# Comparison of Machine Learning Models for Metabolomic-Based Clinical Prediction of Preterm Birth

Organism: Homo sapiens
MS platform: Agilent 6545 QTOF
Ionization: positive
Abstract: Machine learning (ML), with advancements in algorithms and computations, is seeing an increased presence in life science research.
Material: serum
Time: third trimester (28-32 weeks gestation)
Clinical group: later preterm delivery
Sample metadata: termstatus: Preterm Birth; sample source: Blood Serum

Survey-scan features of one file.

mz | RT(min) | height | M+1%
219.110 | 3.62 | 9.6e2 | -
180.100 | 3.62 | 5.5e2 | -
225.073 | 3.63 | 5.6e2 | -
275.136 | 3.63 | 4.9e2 | -
100.112 | 3.63 | 3.4e2 | -
478.251 | 3.64 | 7.4e2 | -
189.124 | 3.64 | 3.5e2 | -
215.089 | 3.66 | 6.2e2 | -
144.081 | 3.66 | 4.5e2 | -
82.014 | 3.66 | 3.3e2 | -
223.094 | 3.66 | 2.8e2 | -
245.099 | 3.66 | 6.5e2 | -
171.099 | 3.67 | 7.6e2 | -
117.549 | 3.67 | 4.9e2 | -
100.998 | 3.67 | 3.8e2 | -
102.091 | 3.67 | 5.9e2 | -
249.157 | 3.67 | 5.0e2 | -
234.110 | 3.68 | 8.7e2 | -
198.084 | 3.68 | 8.0e2 | -
207.063 | 3.68 | 3.8e2 | -
144.983 | 3.68 | 2.7e2 | -
97.036 | 3.68 | 5.5e2 | -
198.044 | 3.68 | 4.6e2 | -
172.097 | 3.68 | 3.8e2 | -
257.099 | 3.68 | 3.8e2 | -
128.950 | 3.68 | 3.0e2 | -
70.512 | 3.68 | 3.0e2 | -
413.215 | 3.69 | 5.7e2 | -
303.140 | 3.70 | 6.4e2 | -
88.952 | 3.70 | 2.4e2 | -
344.157 | 3.70 | 7.5e2 | -
75.010 | 3.70 | 4.2e2 | -
90.023 | 3.72 | 3.9e2 | -
287.160 | 3.72 | 3.3e2 | -
300.201 | 3.72 | 2.8e2 | -
95.086 | 3.73 | 1.2e3 | -
163.073 | 3.73 | 9.7e2 | -
110.535 | 3.73 | 8.0e2 | -
131.049 | 3.73 | 5.8e2 | -
91.006 | 3.73 | 5.4e2 | -
217.099 | 3.73 | 4.7e2 | -
272.119 | 3.73 | 3.2e2 | -
82.022 | 3.73 | 2.8e2 | -
137.970 | 3.73 | 2.6e2 | -
335.157 | 3.73 | 3.5e2 | -
297.094 | 3.73 | 3.4e2 | -
225.043 | 3.74 | 7.3e2 | -
100.024 | 3.74 | 3.7e2 | -
128.951 | 3.74 | 3.4e2 | -
394.232 | 3.74 | 2.8e2 | -
200.164 | 3.74 | 1.0e3 | -
228.093 | 3.74 | 4.2e2 | -
365.177 | 3.74 | 3.2e2 | -
63.003 | 3.75 | 3.7e2 | -
249.157 | 3.76 | 5.9e2 | -
653.361 | 3.76 | 3.5e2 | -
417.218 | 3.76 | 3.2e2 | -
239.138 | 3.77 | 5.2e2 | -
193.997 | 3.77 | 4.4e2 | -
330.178 | 3.78 | 6.4e2 | -
245.099 | 3.78 | 4.5e2 | -
88.952 | 3.78 | 3.8e2 | -
319.135 | 3.78 | 6.6e2 | -
140.107 | 3.78 | 5.1e2 | -
185.079 | 3.79 | 9.9e2 | -
343.031 | 3.79 | 8.8e2 | -
134.118 | 3.80 | 3.0e2 | -
236.089 | 3.80 | 2.3e2 | -
125.986 | 3.80 | 7.0e2 | -
193.084 | 3.80 | 4.1e2 | -
388.183 | 3.81 | 4.7e2 | -
63.003 | 3.81 | 3.6e2 | -
144.102 | 3.81 | 3.6e2 | -
171.112 | 3.82 | 4.5e2 | -
205.084 | 3.82 | 4.3e2 | -
432.209 | 3.82 | 2.6e2 | -
178.083 | 3.82 | 1.1e3 | -
545.293 | 3.83 | 8.7e2 | -
174.058 | 3.83 | 3.3e2 | -
229.104 | 3.83 | 1.0e3 | -
102.091 | 3.83 | 6.8e2 | -
295.128 | 3.83 | 2.6e2 | -
243.120 | 3.84 | 1.1e3 | -
589.319 | 3.84 | 5.6e2 | -
158.154 | 3.84 | 4.8e2 | -
315.147 | 3.84 | 4.5e2 | -
240.121 | 3.84 | 3.8e2 | -
70.513 | 3.84 | 3.4e2 | -
448.241 | 3.84 | 3.1e2 | -
160.052 | 3.84 | 4.6e2 | -
483.256 | 3.85 | 7.2e2 | -
182.034 | 3.85 | 5.1e2 | -
146.060 | 3.85 | 2.9e2 | -
197.078 | 3.85 | 1.0e3 | -
361.172 | 3.85 | 4.3e2 | -
505.300 | 3.86 | 4.8e2 | -
225.073 | 3.86 | 7.7e2 | -
171.099 | 3.86 | 3.6e2 | -
215.089 | 3.87 | 5.5e2 | -
107.966 | 3.87 | 4.6e2 | -
295.079 | 3.87 | 3.9e2 | -
82.021 | 3.88 | 3.0e2 | -
77.998 | 3.88 | 3.1e2 | -
180.100 | 3.89 | 4.7e2 | -
214.917 | 3.89 | 4.2e2 | -
250.084 | 3.90 | 7.9e2 | -
138.091 | 3.90 | 4.2e2 | -
171.064 | 3.90 | 3.0e2 | -
242.175 | 3.90 | 7.4e2 | -
193.047 | 3.90 | 6.5e2 | -
299.145 | 3.90 | 4.4e2 | -
224.163 | 3.91 | 5.2e2 | -
70.513 | 3.91 | 3.6e2 | -
233.126 | 3.91 | 9.2e2 | -
208.095 | 3.91 | 7.0e2 | -
128.951 | 3.91 | 3.3e2 | -
88.952 | 3.91 | 3.2e2 | -
478.251 | 3.92 | 5.5e2 | -
330.178 | 3.92 | 4.9e2 | -
89.008 | 3.92 | 3.2e2 | -
179.128 | 3.93 | 3.3e2 | -
374.204 | 3.93 | 1.2e3 | -
144.102 | 3.93 | 4.7e2 | -
122.096 | 3.94 | 1.1e3 | -
246.170 | 3.94 | 9.7e2 | -
125.060 | 3.94 | 8.8e2 | -
171.112 | 3.94 | 8.6e2 | -
445.230 | 3.94 | 4.4e2 | -
147.042 | 3.94 | 3.6e2 | -
289.125 | 3.95 | 5.8e2 | -
225.159 | 3.95 | 4.2e2 | -
303.131 | 3.95 | 3.8e2 | -
521.296 | 3.95 | 3.1e2 | -
265.154 | 3.95 | 7.3e2 | -
176.068 | 3.95 | 6.9e2 | -
192.063 | 3.96 | 7.8e2 | -
344.227 | 3.96 | 6.6e2 | -
194.117 | 3.96 | 6.5e2 | -
255.170 | 3.96 | 4.9e2 | -
202.047 | 3.96 | 6.0e2 | -
183.100 | 3.97 | 4.1e2 | -
263.073 | 3.97 | 3.5e2 | -
345.177 | 3.97 | 3.3e2 | -
404.214 | 3.98 | 9.8e2 | -
111.968 | 3.98 | 3.4e2 | -
499.251 | 3.98 | 4.6e2 | -
515.283 | 3.99 | 1.0e3 | 29
275.140 | 3.99 | 6.0e2 | -
386.204 | 4.00 | 6.1e2 | -
388.219 | 4.00 | 5.5e2 | -
82.015 | 4.00 | 3.1e2 | -
151.073 | 4.01 | 8.3e2 | -
179.067 | 4.01 | 6.2e2 | -
350.173 | 4.01 | 3.7e2 | -
100.999 | 4.01 | 3.5e2 | -
82.022 | 4.02 | 4.1e2 | -
363.161 | 4.03 | 5.5e2 | -
192.099 | 4.03 | 3.3e2 | -
253.105 | 4.03 | 3.0e2 | -
390.248 | 4.04 | 5.8e2 | -
700.387 | 4.05 | 4.5e2 | -
167.067 | 4.05 | 4.1e2 | -
63.003 | 4.05 | 3.4e2 | -
194.117 | 4.05 | 2.7e2 | -
134.118 | 4.05 | 4.2e2 | -
313.161 | 4.06 | 3.0e2 | -
100.076 | 4.07 | 7.5e2 | -
220.934 | 4.07 | 2.5e2 | -
594.324 | 4.08 | 5.0e2 | -
524.282 | 4.08 | 3.4e2 | -
616.368 | 4.08 | 3.2e2 | -
70.513 | 4.08 | 2.8e2 | -
185.079 | 4.09 | 1.2e3 | -
119.960 | 4.09 | 8.5e2 | -
275.080 | 4.09 | 5.3e2 | -
657.364 | 4.09 | 3.1e2 | -
366.238 | 4.10 | 1.0e3 | -
209.078 | 4.10 | 1.0e3 | -
255.120 | 4.10 | 5.3e2 | -
542.299 | 4.10 | 4.0e2 | -
259.114 | 4.10 | 6.3e2 | -
115.041 | 4.10 | 3.7e2 | -
656.361 | 4.11 | 7.5e2 | -
441.246 | 4.11 | 4.6e2 | -
640.360 | 4.11 | 4.1e2 | -
289.125 | 4.11 | 3.8e2 | -
227.089 | 4.11 | 3.4e2 | -
255.084 | 4.12 | 4.2e2 | -
289.152 | 4.12 | 4.2e2 | -
317.206 | 4.12 | 1.1e3 | -
101.949 | 4.13 | 6.5e2 | -
172.103 | 4.13 | 4.4e2 | -
193.143 | 4.14 | 4.7e2 | -
89.008 | 4.14 | 3.7e2 | -
295.078 | 4.14 | 3.7e2 | -
186.068 | 4.14 | 7.1e2 | -
77.998 | 4.15 | 3.2e2 | -
100.111 | 4.15 | 2.5e2 | -
163.073 | 4.15 | 4.6e2 | -
271.115 | 4.16 | 6.6e2 | -
201.109 | 4.17 | 4.0e2 | -
221.128 | 4.17 | 4.8e2 | -
111.968 | 4.17 | 3.4e2 | -
63.003 | 4.17 | 2.4e2 | -
626.350 | 4.18 | 6.3e2 | -
152.036 | 4.18 | 4.5e2 | -
202.596 | 4.18 | 4.1e2 | -
253.154 | 4.18 | 3.4e2 | -
225.110 | 4.18 | 3.2e2 | -
122.097 | 4.18 | 2.9e2 | -
213.073 | 4.19 | 5.6e2 | -
200.164 | 4.19 | 5.3e2 | -
509.272 | 4.19 | 3.4e2 | -
768.432 | 4.19 | 2.8e2 | -
202.047 | 4.19 | 8.5e2 | -
224.029 | 4.19 | 8.4e2 | -
130.023 | 4.19 | 3.8e2 | -
372.498 | 4.20 | 5.0e2 | -
550.259 | 4.20 | 4.3e2 | -
95.049 | 4.20 | 4.0e2 | -
160.133 | 4.20 | 8.9e2 | -
333.150 | 4.20 | 4.5e2 | -
275.138 | 4.20 | 3.2e2 | -
291.167 | 4.21 | 6.7e2 | -
197.114 | 4.21 | 4.7e2 | -
193.143 | 4.22 | 1.0e3 | -
213.012 | 4.22 | 6.1e2 | -
407.187 | 4.22 | 4.2e2 | -
136.562 | 4.22 | 3.4e2 | -
197.079 | 4.22 | 2.8e2 | -
111.968 | 4.22 | 3.4e2 | -
103.955 | 4.23 | 3.9e2 | -
269.135 | 4.23 | 5.0e2 | -
415.511 | 4.25 | 7.7e2 | 76
614.780 | 4.25 | 7.5e2 | 53
77.998 | 4.25 | 2.9e2 | -
610.319 | 4.25 | 2.8e2 | -
278.099 | 4.26 | 4.4e2 | -
505.279 | 4.26 | 3.3e2 | -
463.529 | 4.27 | 1.1e3 | -
686.807 | 4.27 | 8.9e2 | 74
811.455 | 4.27 | 5.0e2 | -
353.490 | 4.27 | 4.2e2 | -
694.789 | 4.27 | 3.2e2 | -
347.899 | 4.27 | 1.0e3 | -
705.392 | 4.27 | 4.7e2 | -
635.350 | 4.27 | 3.9e2 | -
767.429 | 4.28 | 1.1e3 | 43
223.144 | 4.28 | 9.8e2 | -
303.156 | 4.28 | 6.1e2 | -
348.150 | 4.28 | 5.8e2 | -
751.428 | 4.28 | 4.3e2 | -
670.375 | 4.28 | 3.1e2 | -
463.863 | 4.28 | 8.0e2 | 43
203.138 | 4.28 | 5.6e2 | -
434.518 | 4.28 | 4.5e2 | -
450.880 | 4.28 | 3.7e2 | -
643.291 | 4.28 | 3.6e2 | -
366.237 | 4.29 | 3.2e2 | -
314.216 | 4.30 | 6.7e2 | -
208.094 | 4.30 | 4.4e2 | -
364.222 | 4.30 | 3.7e2 | -
193.997 | 4.30 | 2.6e2 | -
472.757 | 4.30 | 2.5e2 | -
879.501 | 4.30 | 3.1e2 | -
194.115 | 4.31 | 8.0e2 | -
245.135 | 4.31 | 3.6e2 | -
63.003 | 4.31 | 3.2e2 | -
191.068 | 4.31 | 7.4e2 | -
238.180 | 4.32 | 1.1e3 | -
441.738 | 4.32 | 8.0e2 | -
363.198 | 4.32 | 7.6e2 | -
224.126 | 4.32 | 3.9e2 | -
193.084 | 4.32 | 2.9e2 | -
432.279 | 4.32 | 7.5e2 | -
267.120 | 4.32 | 4.6e2 | -
552.313 | 4.32 | 3.4e2 | -
125.071 | 4.33 | 3.6e2 | -
560.809 | 4.33 | 3.2e2 | -
738.422 | 4.33 | 2.6e2 | -
176.065 | 4.34 | 6.1e2 | -
386.204 | 4.34 | 5.2e2 | -
225.110 | 4.34 | 4.8e2 | -
198.047 | 4.34 | 4.2e2 | -
275.137 | 4.34 | 3.8e2 | -
755.311 | 4.34 | 3.5e2 | 92
529.296 | 4.34 | 2.2e2 | -
251.125 | 4.35 | 8.5e2 | -
878.496 | 4.35 | 7.5e2 | 44
400.219 | 4.35 | 5.4e2 | -
442.240 | 4.35 | 4.8e2 | -
456.249 | 4.35 | 4.6e2 | -
376.906 | 4.35 | 4.5e2 | -
89.940 | 4.35 | 4.3e2 | -
165.102 | 4.35 | 3.8e2 | -
214.105 | 4.35 | 3.3e2 | -
100.998 | 4.35 | 3.2e2 | -
620.339 | 4.35 | 3.2e2 | -
196.050 | 4.35 | 7.9e2 | -
376.656 | 4.35 | 7.3e2 | -
489.223 | 4.35 | 6.3e2 | 57
752.302 | 4.35 | 3.8e2 | 60
560.312 | 4.35 | 3.4e2 | -
781.444 | 4.35 | 3.1e2 | -
816.461 | 4.35 | 2.8e2 | -
744.320 | 4.36 | 1.1e3 | 80
737.418 | 4.36 | 6.1e2 | -
199.094 | 4.36 | 4.6e2 | -
450.743 | 4.36 | 4.4e2 | -
114.092 | 4.36 | 5.8e2 | -
763.434 | 4.37 | 1.0e3 | 44
247.141 | 4.37 | 6.8e2 | -
139.075 | 4.37 | 8.1e2 | -
419.756 | 4.37 | 3.9e2 | -
89.008 | 4.38 | 4.1e2 | -
111.968 | 4.38 | 3.5e2 | -
246.023 | 4.38 | 3.8e2 | -
528.792 | 4.38 | 3.3e2 | -
253.104 | 4.39 | 1.0e3 | -
161.057 | 4.39 | 3.5e2 | -
971.554 | 4.40 | 7.6e2 | -
477.306 | 4.40 | 9.0e2 | -
303.141 | 4.40 | 6.0e2 | -
498.275 | 4.40 | 4.2e2 | -
227.088 | 4.40 | 3.3e2 | -
451.214 | 4.40 | 2.6e2 | -
506.277 | 4.42 | 7.7e2 | -
528.290 | 4.42 | 4.5e2 | -
612.361 | 4.42 | 3.4e2 | -
66.004 | 4.42 | 3.4e2 | -
588.372 | 4.42 | 2.9e2 | -
448.746 | 4.42 | 3.0e2 | -
478.309 | 4.42 | 2.9e2 | -
420.733 | 4.43 | 4.5e2 | -
972.557 | 4.43 | 4.2e2 | -
739.328 | 4.43 | 3.4e2 | -
225.073 | 4.43 | 2.9e2 | -
231.089 | 4.43 | 4.2e2 | -
848.486 | 4.43 | 3.1e2 | -
303.166 | 4.44 | 5.1e2 | -
506.779 | 4.44 | 4.7e2 | -
475.290 | 4.44 | 4.1e2 | -
486.281 | 4.44 | 3.8e2 | -
169.120 | 4.44 | 3.8e2 | -
279.120 | 4.44 | 2.9e2 | -
191.068 | 4.45 | 6.3e2 | -
283.114 | 4.45 | 3.9e2 | -
248.125 | 4.46 | 7.1e2 | -
749.382 | 4.46 | 5.7e2 | -
63.003 | 4.46 | 3.8e2 | -
258.131 | 4.46 | 6.2e2 | -
128.951 | 4.46 | 3.8e2 | -
171.099 | 4.46 | 3.2e2 | -
193.084 | 4.47 | 9.2e2 | -
561.811 | 4.47 | 7.2e2 | -
476.303 | 4.47 | 5.9e2 | -
257.099 | 4.48 | 3.3e2 | -
255.120 | 4.48 | 5.5e2 | -
874.501 | 4.48 | 5.0e2 | -
407.224 | 4.49 | 4.1e2 | -
89.940 | 4.49 | 3.4e2 | -
285.130 | 4.49 | 3.2e2 | -
126.091 | 4.49 | 4.8e2 | -
241.104 | 4.50 | 1.2e3 | -
66.004 | 4.50 | 3.8e2 | -
101.060 | 4.50 | 2.6e2 | -
504.279 | 4.51 | 6.2e2 | -
511.287 | 4.51 | 4.1e2 | -
341.216 | 4.51 | 3.9e2 | -
530.824 | 4.51 | 3.4e2 | -
82.021 | 4.51 | 2.8e2 | -
100.076 | 4.51 | 2.8e2 | -
583.824 | 4.51 | 4.7e2 | -
329.156 | 4.51 | 3.8e2 | -
344.193 | 4.51 | 3.0e2 | -
504.782 | 4.52 | 2.5e2 | -
609.343 | 4.53 | 5.6e2 | -
562.313 | 4.53 | 5.3e2 | -
420.733 | 4.53 | 3.8e2 | -
134.118 | 4.53 | 2.7e2 | -
553.810 | 4.54 | 4.4e2 | -
192.099 | 4.55 | 7.7e2 | -
875.502 | 4.55 | 3.2e2 | -
560.808 | 4.55 | 2.8e2 | -
229.105 | 4.56 | 3.8e2 | -
617.345 | 4.56 | 6.8e2 | 77
210.110 | 4.57 | 4.5e2 | -
584.325 | 4.57 | 2.5e2 | -
152.070 | 4.57 | 2.4e2 | -
248.126 | 4.57 | 9.9e2 | -
294.691 | 4.57 | 5.4e2 | -
313.664 | 4.57 | 4.0e2 | -
295.114 | 4.57 | 3.6e2 | -
597.348 | 4.57 | 3.4e2 | -
253.140 | 4.57 | 3.2e2 | -
386.204 | 4.58 | 9.8e2 | -
566.329 | 4.58 | 8.9e2 | -
269.099 | 4.58 | 3.2e2 | -
588.373 | 4.58 | 8.5e2 | -
224.127 | 4.58 | 4.6e2 | -
